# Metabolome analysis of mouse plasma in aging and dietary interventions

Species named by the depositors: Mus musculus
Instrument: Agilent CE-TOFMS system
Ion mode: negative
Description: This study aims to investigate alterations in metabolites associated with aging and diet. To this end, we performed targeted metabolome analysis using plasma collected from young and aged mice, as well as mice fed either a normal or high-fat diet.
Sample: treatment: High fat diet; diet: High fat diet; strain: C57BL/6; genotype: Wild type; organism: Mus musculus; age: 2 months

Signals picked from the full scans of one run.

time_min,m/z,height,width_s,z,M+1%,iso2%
5.89,121.547,1.7e3,7,-,-,-
5.90,60.184,6.7e3,10,-,-,-
5.90,60.622,3.5e3,4,-,-,-
5.91,121.181,2.5e3,5,-,-,-
5.94,61.545,1.7e3,4,-,-,-
5.94,61.636,1.6e3,3,-,-,-
5.95,61.190,2.3e3,3,-,-,-
5.95,94.995,1.4e3,5,-,-,-
5.95,121.752,1.4e3,7,-,-,-
5.96,134.043,3.0e3,28,-,-,-
5.96,61.911,1.4e3,7,-,-,-
5.98,60.202,6.3e3,6,-,-,-
5.98,122.045,2.7e3,5,-,-,-
5.98,60.935,2.6e3,8,-,-,-
5.98,62.027,2.5e3,7,-,-,-
5.98,61.581,1.8e3,7,-,-,-
5.99,59.913,8.2e3,7,-,-,-
6.00,61.874,1.4e3,6,-,-,-
6.01,120.172,7.1e3,12,-,-,-
6.01,61.220,2.3e3,11,-,-,-
6.01,92.497,2.1e3,6,-,-,-
6.01,94.992,1.5e3,5,-,-,-
6.03,92.190,5.5e3,6,-,-,-
6.03,65.997,1.5e3,9,-,-,-
6.03,682.019,1.4e3,8,-,-,-
6.04,92.302,3.5e3,5,-,-,-
6.05,144.996,2.2e3,153,-,-,-
6.06,58.669,3.8e3,6,-,-,-
6.06,60.953,2.5e3,5,-,-,-
6.06,121.867,1.4e3,7,-,-,-
6.07,58.838,4.1e3,4,-,-,-
6.08,60.256,6.0e3,9,-,-,-
6.08,61.171,2.5e3,5,-,-,-
6.09,123.989,2.0e3,3,-,-,-
6.09,91.036,1.7e3,6,-,-,-
6.10,60.763,3.1e3,4,-,-,-
6.10,194.988,2.4e3,4,-,-,-
6.11,61.089,3.1e3,17,-,-,-
6.13,120.932,2.5e3,5,-,-,-
6.13,92.526,2.1e3,6,-,-,-
6.14,106.025,2.1e3,6,-,-,-
6.15,120.331,5.0e3,5,-,-,-
6.18,121.444,1.9e3,9,-,-,-
6.18,66.000,1.6e3,44,-,-,-
6.19,60.166,7.1e3,17,-,-,-
6.19,92.268,4.0e3,11,-,-,-
6.19,118.799,1.7e3,6,-,-,-
6.19,118.755,1.6e3,4,-,-,-
6.19,62.144,1.3e3,5,-,-,-
6.22,120.408,4.5e3,4,-,-,-
6.22,60.722,3.3e3,7,-,-,-
6.22,294.981,1.7e3,96,-,-,-
6.24,119.809,8.6e3,5,-,-,-
6.25,118.229,2.1e3,3,-,-,-
6.25,92.638,1.5e3,6,-,-,-
6.26,60.545,3.9e3,8,-,-,-
6.26,121.201,2.3e3,7,-,-,-
6.27,92.162,6.0e3,5,-,-,-
6.27,60.251,5.7e3,7,-,-,-
6.27,124.036,2.8e3,9,-,-,-
6.27,92.481,2.2e3,7,-,-,-
6.27,91.037,2.1e3,6,-,-,-
6.28,194.984,2.5e3,7,-,-,-
6.29,58.673,4.0e3,5,-,-,-
6.29,61.263,2.1e3,6,-,-,-
6.29,118.514,1.9e3,7,-,-,-
6.30,60.364,4.9e3,5,-,-,-
6.30,106.021,1.8e3,6,-,-,-
6.32,61.331,2.0e3,7,-,-,-
6.33,118.628,1.8e3,5,-,-,-
6.35,120.984,2.4e3,5,-,-,-
6.35,94.992,1.5e3,19,-,-,-
6.35,92.649,1.5e3,5,-,-,-
6.36,60.184,6.8e3,13,-,-,-
6.36,96.969,1.5e3,4,-,-,-
6.37,61.445,2.1e3,7,-,-,-
6.37,61.728,1.5e3,4,-,-,-
6.38,61.363,1.9e3,5,-,-,-
6.39,152.063,2.4e3,39,-,-,-
6.42,122.041,2.6e3,8,-,-,-
6.42,150.048,2.1e3,321,-,-,-
6.43,61.117,2.7e3,5,-,-,-
6.43,61.828,1.4e3,5,-,-,-
6.44,62.026,2.4e3,8,-,-,-
6.45,59.895,8.3e3,6,-,-,-
6.45,120.268,5.6e3,7,-,-,-
6.45,106.021,2.0e3,12,-,-,-
6.45,92.620,1.6e3,7,-,-,-
6.46,120.446,4.2e3,5,-,-,-
6.46,118.672,1.8e3,6,-,-,-
6.46,92.660,1.6e3,10,-,-,-
6.46,61.636,1.5e3,4,-,-,-
6.47,60.274,5.7e3,7,-,-,-
6.47,61.344,1.8e3,6,-,-,-
6.48,61.172,2.5e3,3,-,-,-
6.48,61.353,2.1e3,9,-,-,-
6.48,118.527,1.9e3,3,-,-,-
6.48,61.732,1.6e3,6,-,-,-
6.48,72.996,1.4e3,15,-,-,-
6.49,60.885,2.7e3,3,-,-,-
